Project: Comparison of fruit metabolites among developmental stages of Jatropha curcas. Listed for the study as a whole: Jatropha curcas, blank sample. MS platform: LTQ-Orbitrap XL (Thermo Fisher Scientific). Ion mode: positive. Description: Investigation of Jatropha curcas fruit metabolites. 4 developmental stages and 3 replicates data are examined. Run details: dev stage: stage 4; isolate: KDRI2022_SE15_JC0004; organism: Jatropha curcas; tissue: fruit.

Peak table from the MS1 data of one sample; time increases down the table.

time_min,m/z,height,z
0.06,102.091,2.2e6,-
0.16,132.004,7.3e5,-
0.41,143.040,7.6e5,-
0.44,102.091,2.0e6,-
0.57,102.091,3.0e6,-
0.57,177.034,1.5e6,-
0.57,130.008,1.3e6,-
0.57,143.040,1.0e6,-
0.57,132.004,8.3e5,-
0.57,102.013,4.5e5,-
0.57,134.987,4.1e5,-
0.63,158.003,7.4e6,-
0.66,143.040,7.9e5,-
0.69,132.004,7.2e5,-
0.79,102.091,1.9e6,-
0.82,130.008,1.1e6,-
0.85,143.040,7.8e5,-
0.98,102.091,2.1e6,-
0.98,130.008,1.2e6,-
0.98,173.030,3.9e5,-
1.08,102.091,1.9e6,-
1.21,158.003,5.5e6,-
1.21,143.040,8.5e5,-
1.21,102.013,3.9e5,-
1.50,102.091,2.4e6,-
1.69,130.008,9.8e5,-
1.86,121.122,4.8e5,-
1.89,143.040,6.6e5,-
1.92,158.003,4.7e6,-
2.02,102.091,2.7e6,-
2.12,177.034,1.0e6,-
2.12,130.008,8.4e5,-
2.12,143.040,6.0e5,-
2.12,132.004,4.5e5,-
2.18,102.091,2.9e6,-
2.18,121.122,6.4e5,-
2.35,158.003,4.2e6,-
2.35,102.091,2.7e6,-
2.44,130.008,7.4e5,-
2.54,102.091,2.9e6,-
2.54,177.034,1.0e6,-
2.74,177.034,1.0e6,-
2.78,130.008,6.1e5,-
2.81,158.003,3.7e6,-
2.85,171.149,4.4e5,-
2.91,158.003,3.5e6,-
2.95,121.122,1.3e6,-
3.05,177.034,1.0e6,-
3.08,103.112,4.8e5,-
3.11,102.091,3.0e6,-
3.21,102.091,2.7e6,-
3.21,121.122,1.4e6,-
3.44,102.091,3.2e6,-
3.44,103.112,6.1e5,-
3.48,158.003,3.3e6,-
3.51,134.987,3.9e5,-
3.54,121.122,1.7e6,-
3.58,130.008,4.5e5,-
3.81,102.091,3.3e6,-
3.81,177.034,9.9e5,1
3.84,103.112,6.9e5,-
3.91,158.003,3.2e6,-
3.94,121.122,1.8e6,-
3.94,130.008,4.5e5,-
3.97,171.149,4.7e5,-
4.01,121.122,1.7e6,-
4.14,121.122,1.8e6,-
4.14,103.112,6.3e5,-
4.14,130.008,4.1e5,-
4.20,102.091,2.7e6,-
4.27,158.003,3.0e6,-
4.33,102.091,3.3e6,-
4.43,102.091,3.4e6,-
4.56,121.122,2.0e6,1
4.56,103.112,7.7e5,1
4.62,110.008,5.2e5,-
4.65,153.033,6.1e5,-
4.68,547.936,7.1e5,1
4.71,128.019,2.3e6,-
4.71,129.040,1.2e6,-
4.71,224.990,1.1e6,-
4.73,170.066,7.3e6,-
4.76,151.035,3.8e7,1
4.76,111.010,4.1e6,-
4.78,187.082,8.1e5,1
4.78,337.970,5.2e5,2
4.78,110.011,4.3e5,-
4.81,128.020,4.3e6,1
4.81,169.046,1.6e6,1
4.83,151.036,4.9e7,1
4.83,110.009,3.4e7,1
4.83,170.067,1.3e7,1
4.83,223.989,1.1e7,1
4.83,265.016,8.5e6,1
4.83,284.047,3.8e6,1
4.83,156.015,2.6e6,1
4.83,242.000,2.3e6,1
4.83,129.040,2.2e6,1
4.83,423.956,1.1e6,1
4.83,243.020,9.5e5,1
